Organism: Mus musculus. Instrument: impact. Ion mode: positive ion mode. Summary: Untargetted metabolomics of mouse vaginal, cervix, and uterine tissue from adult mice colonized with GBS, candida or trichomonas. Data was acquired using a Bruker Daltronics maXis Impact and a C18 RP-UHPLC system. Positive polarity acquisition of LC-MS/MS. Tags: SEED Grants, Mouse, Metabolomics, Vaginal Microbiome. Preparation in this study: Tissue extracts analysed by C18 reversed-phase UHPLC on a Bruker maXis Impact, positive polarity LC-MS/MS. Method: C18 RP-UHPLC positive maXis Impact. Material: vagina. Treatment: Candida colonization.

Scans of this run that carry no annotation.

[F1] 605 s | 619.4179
<pre>
#1 pico m/z 619.4180, int. 100
#2 pico m/z 540.0010, int. 42
#3 pico m/z 558.0142, int. 21
#4 pico m/z 477.9936, int. 14
#5 pico m/z 164.9239, int. 11
#6 pico m/z 455.9915, int. 7
#7 pico m/z 475.9901, int. 7
#8 pico m/z 413.9679, int. 6
#9 pico m/z 415.9716, int. 6
#10 pico m/z 616.5777, int. 5
#11 pico m/z 617.5480, int. 5
</pre>

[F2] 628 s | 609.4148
<pre>
#1 pico m/z 609.4150, int. 100
#2 pico m/z 129.9897, int. 5
#3 pico m/z 226.9509, int. 5
#4 pico m/z 200.9541, int. 3
#5 pico m/z 216.9162, int. 3
#6 pico m/z 265.9614, int. 3
#7 pico m/z 282.2820, int. 3
</pre>

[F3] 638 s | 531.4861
<pre>
#1 pico m/z 531.4863, int. 100
#2 pico m/z 158.9633, int. 24
#3 pico m/z 90.9769, int. 15
#4 pico m/z 226.9507, int. 11
#5 pico m/z 529.4079, int. 3
</pre>

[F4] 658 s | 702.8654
<pre>
#1 pico m/z 226.9508, int. 100
#2 pico m/z 158.9645, int. 24
#3 pico m/z 265.9609, int. 12
#4 pico m/z 362.9268, int. 10
#5 pico m/z 90.9777, int. 6
#6 pico m/z 294.9388, int. 6
#7 pico m/z 430.9143, int. 4
#8 pico m/z 129.9853, int. 4
#9 pico m/z 227.9533, int. 4
#10 pico m/z 184.0745, int. 4
#11 pico m/z 648.1005, int. 3
#12 pico m/z 304.9767, int. 2
</pre>

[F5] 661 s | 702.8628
<pre>
#1 pico m/z 226.9514, int. 100
#2 pico m/z 158.9643, int. 22
#3 pico m/z 362.9243, int. 13
#4 pico m/z 430.9146, int. 7
#5 pico m/z 294.9325, int. 7
#6 pico m/z 90.9774, int. 6
#7 pico m/z 265.9608, int. 5
#8 pico m/z 184.0737, int. 4
#9 pico m/z 129.9891, int. 4
#10 pico m/z 648.1055, int. 2
</pre>

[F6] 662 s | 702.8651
<pre>
#1 pico m/z 226.9513, int. 100
#2 pico m/z 158.9637, int. 29
#3 pico m/z 362.9259, int. 25
#4 pico m/z 90.9766, int. 7
#5 pico m/z 265.9590, int. 7
#6 pico m/z 430.9136, int. 5
#7 pico m/z 184.0749, int. 4
#8 pico m/z 227.9544, int. 4
#9 pico m/z 294.9403, int. 3
</pre>

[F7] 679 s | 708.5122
<pre>
#1 pico m/z 607.3902, int. 100
#2 pico m/z 663.4543, int. 90
#3 pico m/z 551.3282, int. 84
#4 pico m/z 495.2648, int. 66
#5 pico m/z 664.4565, int. 43
#6 pico m/z 608.3961, int. 39
#7 pico m/z 552.3309, int. 31
#8 pico m/z 496.2702, int. 23
#9 pico m/z 439.2037, int. 12
#10 pico m/z 665.4590, int. 11
#11 pico m/z 609.3961, int. 9
#12 pico m/z 553.3315, int. 8
#13 pico m/z 265.9593, int. 7
#14 pico m/z 226.9525, int. 7
#15 pico m/z 129.9878, int. 5
#16 pico m/z 440.2040, int. 4
#17 pico m/z 158.9622, int. 3
#18 pico m/z 497.2658, int. 3
#19 pico m/z 551.2323, int. 3
#20 pico m/z 216.9223, int. 3
#21 pico m/z 496.2224, int. 2
#22 pico m/z 664.3627, int. 2
</pre>

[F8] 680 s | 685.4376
<pre>
#1 pico m/z 685.4371, int. 100
#2 pico m/z 685.2720, int. 1
</pre>

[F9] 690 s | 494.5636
<pre>
#1 pico m/z 494.5666, int. 100
#2 pico m/z 158.9640, int. 56
#3 pico m/z 90.9767, int. 34
#4 pico m/z 226.9510, int. 34
#5 pico m/z 492.5492, int. 4
</pre>

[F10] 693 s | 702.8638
<pre>
#1 pico m/z 226.9506, int. 100
#2 pico m/z 158.9635, int. 20
#3 pico m/z 362.9256, int. 12
#4 pico m/z 294.9406, int. 5
#5 pico m/z 265.9615, int. 5
#6 pico m/z 129.9854, int. 5
#7 pico m/z 90.9773, int. 4
#8 pico m/z 430.9107, int. 4
#9 pico m/z 227.9547, int. 3
#10 pico m/z 363.9302, int. 2
</pre>

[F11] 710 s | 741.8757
<pre>
#1 pico m/z 265.9625, int. 100
#2 pico m/z 226.9520, int. 86
#3 pico m/z 129.9871, int. 24
#4 pico m/z 599.5018, int. 14
#5 pico m/z 401.9347, int. 11
#6 pico m/z 158.9634, int. 10
#7 pico m/z 294.9414, int. 9
#8 pico m/z 197.9724, int. 9
#9 pico m/z 430.9155, int. 8
#10 pico m/z 200.9502, int. 7
#11 pico m/z 266.9685, int. 7
#12 pico m/z 333.9520, int. 7
#13 pico m/z 362.9346, int. 6
#14 pico m/z 469.9244, int. 6
#15 pico m/z 600.5064, int. 6
#16 pico m/z 313.2731, int. 5
</pre>

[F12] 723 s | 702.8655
<pre>
#1 pico m/z 226.9511, int. 100
#2 pico m/z 158.9640, int. 23
#3 pico m/z 362.9262, int. 14
#4 pico m/z 294.9391, int. 7
#5 pico m/z 430.9132, int. 7
#6 pico m/z 90.9766, int. 5
#7 pico m/z 265.9603, int. 4
#8 pico m/z 227.9565, int. 3
#9 pico m/z 339.2864, int. 2
#10 pico m/z 184.0737, int. 2
#11 pico m/z 228.9547, int. 2
</pre>

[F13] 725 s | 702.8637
<pre>
#1 pico m/z 226.9516, int. 100
#2 pico m/z 158.9633, int. 18
#3 pico m/z 362.9242, int. 14
#4 pico m/z 90.9763, int. 10
#5 pico m/z 294.9372, int. 9
#6 pico m/z 339.2934, int. 4
#7 pico m/z 227.9563, int. 4
#8 pico m/z 184.0724, int. 4
#9 pico m/z 430.9108, int. 3
#10 pico m/z 340.2883, int. 3
</pre>

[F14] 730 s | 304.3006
<pre>
#1 pico m/z 304.3000, int. 100
#2 pico m/z 80.0490, int. 16
</pre>

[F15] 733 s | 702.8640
<pre>
#1 pico m/z 226.9518, int. 100
#2 pico m/z 158.9637, int. 24
#3 pico m/z 362.9256, int. 13
#4 pico m/z 184.0723, int. 9
#5 pico m/z 90.9780, int. 7
#6 pico m/z 294.9386, int. 7
#7 pico m/z 430.9152, int. 6
#8 pico m/z 339.2880, int. 4
#9 pico m/z 227.9531, int. 2
</pre>
